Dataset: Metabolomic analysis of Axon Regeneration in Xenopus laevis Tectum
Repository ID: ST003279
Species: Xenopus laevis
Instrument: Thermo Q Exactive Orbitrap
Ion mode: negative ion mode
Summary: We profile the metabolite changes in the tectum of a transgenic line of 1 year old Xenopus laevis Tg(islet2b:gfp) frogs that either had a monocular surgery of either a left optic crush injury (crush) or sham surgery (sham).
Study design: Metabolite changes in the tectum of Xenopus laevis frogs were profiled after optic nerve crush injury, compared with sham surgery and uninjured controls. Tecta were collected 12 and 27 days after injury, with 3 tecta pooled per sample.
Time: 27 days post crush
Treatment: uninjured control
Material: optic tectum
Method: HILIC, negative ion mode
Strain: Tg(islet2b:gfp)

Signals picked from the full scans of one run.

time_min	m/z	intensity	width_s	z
8.63	136.8621	7.4e3	7	-
8.63	189.9310	7.0e3	9	-
8.63	127.0002	6.8e3	26	-
8.63	218.0932	5.7e3	13	-
8.63	204.9437	5.6e3	7	-
8.63	235.0836	5.1e3	10	-
8.63	248.8871	5.0e3	7	-
8.63	137.0081	4.3e3	4	-
8.63	228.9027	4.2e3	15	-
8.63	326.9036	3.9e3	5	-
8.63	129.9748	3.7e3	29	-
8.67	80.9736	4.9e4	6	-
8.67	92.0058	1.3e4	5	-
8.67	119.0339	4.1e3	21	-
8.73	102.9556	1.5e4	5	-
8.73	128.9585	6.3e3	5	-
8.79	164.8354	7.3e4	5	1
8.79	80.9736	5.0e4	3	-
8.79	170.8701	2.2e4	14	-
8.79	132.8668	2.0e4	6	-
8.79	172.8672	1.4e4	13	-
8.79	82.9529	1.2e4	6	-
8.79	258.9160	8.5e3	13	-
8.79	136.8621	6.4e3	5	-
8.79	173.0906	6.2e3	17	-
8.79	204.9437	5.2e3	14	-
8.79	94.9238	4.7e3	9	-
8.79	187.8604	3.8e3	8	-
8.79	84.9499	3.7e3	6	-
8.79	184.8859	3.6e3	13	-
8.79	179.9021	3.5e3	9	-
8.87	82.9706	1.6e4	4	-
8.89	164.8354	6.1e4	8	-
8.89	172.0873	4.6e4	12	-
8.89	158.9777	1.5e4	5	1
8.89	226.9658	6.5e3	9	-
8.89	421.2270	5.1e3	7	-
8.89	172.9935	3.7e3	13	-
9.07	172.0873	2.4e4	8	-
9.07	105.0181	2.4e4	6	-
9.07	158.9777	1.2e4	9	-
9.14	248.9605	9.3e3	7	-
9.14	119.0339	4.3e3	10	-
9.21	80.9734	3.7e3	6	-
9.22	172.0873	3.3e4	3	1
9.22	180.9724	2.6e4	3	-
9.22	208.0643	1.8e4	5	-
9.22	248.9605	1.2e4	5	-
9.22	226.9658	5.9e3	8	-
9.22	172.9935	5.9e3	5	-
9.22	316.9481	5.0e3	4	-
9.22	218.0932	3.5e3	4	-
9.22	235.0835	3.4e3	4	-
9.24	164.8354	4.7e4	5	-
9.24	170.8701	1.2e4	5	-
9.24	158.8459	1.1e4	5	-
9.24	210.0613	7.5e3	5	-
9.24	128.9585	6.3e3	7	-
9.24	170.9435	6.1e3	7	-
9.24	180.8990	5.6e3	5	-
9.24	127.0002	4.9e3	7	-
9.29	180.9724	1.4e4	4	-
9.45	158.9777	3.3e4	12	-
9.45	180.9724	3.0e4	3	-
9.45	80.9736	2.9e4	4	-
9.45	132.8668	1.5e4	5	-
9.45	190.9278	1.4e4	6	-
9.45	174.9554	1.1e4	15	-
9.45	102.9556	1.1e4	4	-
9.45	148.9488	6.2e3	15	-
9.49	170.9435	1.1e4	16	-
9.49	82.9528	9.6e3	4	-
9.49	316.9481	4.7e3	13	-
9.50	105.0182	4.9e4	3	-
9.50	208.0643	3.0e4	10	-
9.50	82.9707	2.5e4	5	-
9.50	248.9605	1.2e4	7	-
9.50	134.8639	7.8e3	6	-
9.50	119.0339	7.5e3	14	-
9.52	170.8701	1.8e4	10	-
9.52	91.0020	1.2e4	7	-
9.52	172.8672	1.2e4	15	-
9.57	172.0873	5.4e4	12	-
9.57	180.9724	3.1e4	4	-
9.57	134.8645	1.1e4	12	-
9.57	421.2271	1.0e4	16	-
9.57	208.9342	8.9e3	15	-
9.57	238.9316	6.3e3	13	-
9.57	159.9785	3.9e3	18	-
9.64	180.9723	2.2e4	5	-
9.69	172.0873	4.4e4	7	-
9.69	180.9724	2.7e4	4	-
9.69	248.9605	1.2e4	6	-
9.78	248.9606	1.6e4	3	-
9.78	194.9882	6.3e3	7	-
9.80	172.0873	6.5e4	6	1
9.80	158.9778	3.6e4	6	1
9.80	132.8669	2.4e4	5	-
9.80	158.8459	2.0e4	5	-
9.80	172.9935	1.7e4	6	1
9.80	134.8639	1.6e4	5	-
9.80	127.0003	1.5e4	6	-
9.80	172.8672	1.5e4	5	-
9.80	226.9658	1.4e4	8	-
9.80	208.9343	1.3e4	15	-
9.80	170.9435	1.3e4	5	-
9.80	197.8076	1.1e4	5	-
9.80	204.9437	1.0e4	15	-
9.80	180.8990	1.0e4	5	-
9.80	128.9586	9.9e3	8	-
9.80	195.8104	8.4e3	5	-
9.80	189.9310	8.0e3	5	-
9.80	148.9489	7.7e3	5	-
9.80	136.8621	7.3e3	5	-
9.80	238.9317	5.9e3	16	-
9.80	184.8859	5.9e3	14	-
9.80	316.9482	5.6e3	7	-
9.80	187.8604	4.9e3	5	-
9.80	186.8830	4.8e3	5	-
9.80	168.8355	4.6e3	5	-
9.80	129.9748	4.4e3	5	-
9.80	140.9852	4.4e3	7	-
9.80	113.9879	4.3e3	15	-
9.80	126.8800	4.3e3	12	-
9.80	172.8296	4.2e3	5	-
9.80	146.9377	3.9e3	15	-
9.80	119.9459	3.9e3	15	-
9.80	128.8771	3.7e3	5	-
9.92	132.8668	1.9e4	9	-
9.92	258.9161	5.9e3	9	-
9.92	137.0082	3.9e3	15	-
9.92	130.9563	3.8e3	10	-
9.97	134.8639	1.2e4	8	-
9.97	242.9435	7.9e3	15	-
9.97	105.9593	5.4e3	15	-
9.97	218.9632	3.6e3	7	-
9.97	262.9764	3.4e3	24	-
10.01	172.0873	5.0e4	5	-
10.01	208.0644	3.3e4	9	1
10.01	180.9725	2.9e4	5	-
10.01	174.9554	2.8e4	13	-
10.01	158.9778	2.3e4	9	1
10.01	119.0339	1.2e4	5	-
10.01	248.9606	1.2e4	5	-
10.01	188.9712	1.0e4	7	-
10.01	421.2271	9.6e3	9	-
10.11	112.9845	5.8e4	4	-
10.11	105.0182	2.7e4	4	-
10.11	180.9723	8.5e3	4	-
10.20	105.0182	6.8e4	4	-
10.20	82.9707	3.6e4	7	-
10.20	164.8354	2.8e4	9	-
10.20	102.9557	2.3e4	7	-
10.20	180.9724	2.1e4	6	-
10.20	208.0643	2.1e4	10	-
10.20	132.8669	1.7e4	7	-
10.20	158.9777	1.6e4	9	-
10.20	119.0339	1.1e4	6	-
10.20	170.8701	8.9e3	9	-
10.20	210.0614	7.4e3	9	-
10.20	172.9935	7.1e3	9	-
10.20	172.8672	5.9e3	9	-
10.20	218.0932	5.2e3	9	-
10.20	170.9435	5.2e3	9	-
10.20	226.9658	4.1e3	9	-
10.20	235.0835	3.8e3	10	-
10.20	194.9882	3.3e3	8	-
10.24	174.9554	5.3e4	4	-
10.24	172.0873	3.5e4	5	1
10.24	188.9712	2.3e4	7	-
10.24	242.9435	1.1e4	9	-
10.24	134.8638	1.0e4	10	-
10.24	127.0003	9.7e3	5	-
10.24	248.9605	7.9e3	9	-
10.24	256.9593	7.6e3	5	-
10.24	158.8458	5.7e3	8	-
10.24	204.9437	5.1e3	9	-
10.24	202.9870	4.2e3	9	-
10.27	91.0024	6.8e4	4	-
10.44	91.0024	6.1e4	3	1
10.44	112.9844	3.1e4	4	-
10.44	80.9736	5.5e3	5	-
10.48	172.0873	4.5e4	7	1
10.48	180.9724	2.7e4	6	-
10.48	164.8354	2.4e4	6	-
10.48	105.0182	2.2e4	4	-
10.48	208.0643	2.2e4	7	-
10.48	132.8669	1.8e4	4	-
10.48	248.9605	1.4e4	7	-
10.48	127.0003	1.4e4	10	-
10.48	170.8701	1.3e4	6	-
10.48	119.0339	1.2e4	7	-
10.48	128.9585	1.0e4	9	-
10.48	134.8638	9.4e3	6	-
10.48	210.0614	8.5e3	7	-
10.48	421.2272	6.8e3	7	-
10.48	316.9481	5.2e3	8	-
10.48	170.9435	4.5e3	7	-
10.48	202.9870	4.2e3	7	-
10.48	262.9764	4.2e3	8	-
10.48	129.9748	3.8e3	7	-
10.51	162.8383	7.3e4	6	-
10.51	242.9435	1.5e4	6	-
10.51	190.9279	1.2e4	7	-
10.51	164.9265	9.8e3	6	-
10.51	134.8644	9.1e3	6	-
10.51	208.9342	7.9e3	9	-
10.51	158.9777	7.5e3	7	-
10.51	256.9593	6.7e3	5	-
10.53	174.9554	6.0e4	6	-
10.53	188.9712	2.4e4	7	-
10.53	210.9313	3.7e3	7	-
10.64	102.9556	8.4e3	4	-
10.64	128.9585	6.0e3	3	-
10.64	136.8621	3.5e3	5	-
10.65	160.8412	5.6e4	5	-
10.65	174.9554	4.9e4	6	-
10.65	162.8383	4.9e4	5	-
10.65	164.8354	1.4e4	5	-
10.65	164.9265	9.1e3	6	-
10.65	127.0002	8.3e3	4	-
10.65	248.9605	8.0e3	6	-
10.65	134.8650	4.7e3	6	-
10.65	235.0835	3.7e3	9	-
10.67	80.9736	6.4e4	6	-
10.67	105.0181	4.2e4	8	1
10.67	172.0873	2.9e4	7	-
10.67	82.9706	2.4e4	6	-
10.67	180.9724	1.9e4	4	-
10.67	208.0643	1.7e4	7	-
10.67	190.9279	1.0e4	6	-
10.67	170.8701	9.3e3	5	-
10.67	119.0339	8.8e3	6	-
10.67	82.9529	8.7e3	6	-
10.67	128.9585	7.4e3	3	-
10.67	256.9593	6.4e3	7	-
10.67	158.9777	5.5e3	6	-
10.67	140.9851	4.4e3	10	-
10.67	105.9593	4.0e3	17	-
10.67	232.9146	3.8e3	5	-
10.83	127.0002	8.4e3	5	-
10.88	160.8411	1.6e4	4	1
10.90	174.9554	5.4e4	4	1
10.90	172.0873	3.1e4	4	-
10.90	188.9712	2.1e4	4	-
10.90	132.8668	1.6e4	4	-
10.90	180.9723	1.5e4	3	-
10.90	208.0643	1.4e4	4	-
10.90	242.9435	1.1e4	7	-
10.90	164.9265	1.0e4	8	-
10.90	119.0339	9.5e3	4	-
10.90	208.9343	7.4e3	6	-
10.90	256.9593	6.6e3	7	-
10.90	128.9585	6.5e3	7	-
10.90	204.9437	6.0e3	6	-
10.90	421.2270	5.3e3	4	-
10.90	180.8990	5.3e3	7	-
10.90	202.9870	5.2e3	14	-
10.90	158.9777	4.5e3	9	-
10.90	140.9851	4.0e3	8	-
10.90	194.9882	3.5e3	23	-
10.92	105.0182	5.5e4	3	-
10.92	164.8353	2.3e4	8	-
10.92	94.9893	6.2e3	6	-
10.92	235.0836	4.5e3	6	-
10.92	136.8621	4.1e3	9	-
10.97	80.9736	5.1e4	8	-
10.97	107.9927	3.5e3	7	-
10.99	91.0023	4.8e4	6	-
11.07	174.9554	5.5e4	6	-
11.07	172.0873	3.9e4	4	-
11.07	208.0643	1.9e4	6	-
11.07	190.9279	1.7e4	8	-
11.07	170.8701	1.6e4	5	-
11.07	132.8668	1.6e4	4	-
11.07	242.9435	1.1e4	9	-
11.07	127.0002	1.0e4	7	-
11.07	248.9606	8.4e3	6	-
11.07	158.8459	6.8e3	21	-
11.07	202.9870	4.9e3	6	-
11.07	235.0836	4.5e3	12	-
11.07	170.9436	4.5e3	8	-
11.11	80.9736	3.0e4	4	-
11.11	105.0182	2.9e4	3	-
11.11	82.9706	1.0e4	4	-
11.11	92.0058	8.8e3	5	-
11.11	102.9557	6.2e3	6	-
11.13	160.8413	7.2e4	5	-
11.13	119.0339	8.3e3	5	-
11.21	80.9736	1.4e4	6	-
11.30	132.8669	9.8e3	4	-
11.35	80.9736	5.4e4	7	-
11.35	92.0058	1.7e4	8	-
11.35	421.2272	1.2e4	13	1
11.35	94.9893	1.0e4	9	-
11.35	180.8990	9.0e3	8	-
11.35	218.0933	6.1e3	13	-
11.35	107.9927	5.0e3	8	-
11.35	105.9592	4.7e3	5	-
11.37	172.0874	5.2e4	7	1
11.37	174.9555	4.7e4	7	-
11.37	208.0644	2.9e4	3	1
11.37	132.8669	2.6e4	6	-
11.37	188.9713	2.4e4	9	-
11.37	180.9725	1.9e4	3	-
11.37	158.8460	1.5e4	9	-
11.37	127.0003	1.3e4	14	-
11.37	119.0339	1.3e4	10	-
11.37	248.9606	7.4e3	4	-
11.37	235.0836	6.9e3	7	-
11.37	256.9594	6.2e3	10	-
11.37	170.9436	5.4e3	9	-
11.37	194.9883	4.0e3	12	-
11.42	164.8354	6.7e4	4	-
11.42	134.8639	1.7e4	4	-
11.42	134.8651	1.1e4	7	-
11.42	136.8621	7.9e3	7	-
11.53	160.8412	5.5e4	6	-
11.53	162.8383	5.2e4	4	-
11.53	105.0182	3.3e4	4	-
11.53	82.9707	9.0e3	6	-
11.53	190.9279	6.5e3	3	-
11.58	208.0643	3.1e4	4	-
11.58	188.9712	1.1e4	9	-
11.58	164.9266	9.4e3	7	-
11.58	197.8075	8.1e3	15	-
11.58	189.9309	4.8e3	8	-
11.63	80.9736	3.4e4	4	-
11.63	132.8668	3.2e4	4	-
11.63	158.8459	2.5e4	5	-
11.63	180.9725	1.8e4	6	-
11.63	170.8702	1.8e4	9	-
11.63	187.8605	1.2e4	7	-
11.63	248.9605	1.1e4	6	-
11.63	102.9557	1.0e4	7	-
11.63	204.9438	1.0e4	9	-
11.63	172.8672	9.2e3	8	-
11.63	119.0339	7.4e3	8	-
11.63	210.9314	6.7e3	14	-
11.63	242.9436	6.0e3	7	-
11.63	170.9436	4.8e3	10	-
11.67	197.8075	5.3e4	4	-
11.67	195.8104	4.6e4	4	-
11.67	174.9555	2.9e4	5	-
11.67	134.8639	2.9e4	6	-
11.67	161.8416	2.4e4	7	-
11.67	256.0497	2.0e4	5	-
11.67	166.8325	1.9e4	8	-
11.67	208.9343	1.9e4	8	-
11.67	134.8651	1.9e4	5	-
11.67	210.0615	1.7e4	5	-
11.67	159.8444	1.6e4	7	-
11.67	189.8576	1.5e4	4	-
11.67	255.8223	1.2e4	4	-
11.67	136.8621	1.0e4	5	-
11.67	257.8195	9.7e3	7	-
11.67	128.9586	7.5e3	9	-
11.67	258.0468	6.4e3	5	-
11.67	105.9593	4.5e3	7	-
11.67	286.0813	4.1e3	7	-
11.67	140.9118	3.6e3	8	-
11.67	178.9423	3.5e3	9	-
11.67	238.9317	3.5e3	6	-
11.74	105.0181	9.4e3	8	-
11.74	82.9707	8.2e3	7	-
11.75	190.9280	2.2e4	3	-
11.75	188.9712	1.1e4	5	-
11.75	170.9435	4.2e3	4	-
11.77	132.8669	5.2e4	4	-
11.77	158.8459	5.0e4	3	-
11.77	134.8639	2.8e4	4	-
11.77	170.8702	2.4e4	3	-
11.77	174.9555	2.4e4	4	-
11.77	166.8324	2.3e4	3	-
11.77	161.8417	2.2e4	3	-
11.77	189.8576	2.1e4	3	-
11.77	134.8651	1.8e4	4	-
11.77	163.8387	1.7e4	3	-
11.77	255.8223	1.4e4	4	-
11.77	136.8621	1.3e4	3	-
11.77	127.0003	1.2e4	4	-
11.77	180.8990	1.1e4	7	-
11.77	128.9586	9.7e3	4	-
11.77	242.9436	6.2e3	14	-
11.77	159.8444	5.7e3	5	-
11.77	193.8151	5.4e3	4	-
11.77	259.8164	5.0e3	3	-
11.77	208.9342	4.8e3	5	-
11.77	119.9459	4.2e3	5	-
11.77	316.9481	3.6e3	5	-
11.82	107.9927	6.9e3	4	-
11.88	158.8459	5.0e4	4	-
11.88	134.8638	3.3e4	5	-
11.88	102.9556	3.2e4	3	-
11.88	188.9712	1.2e4	4	-
11.88	94.9239	1.1e4	5	-
11.88	203.9469	5.6e3	12	-
11.88	137.0082	4.8e3	12	-
11.88	421.2271	4.2e3	17	-
11.88	789.4926	4.1e3	8	-
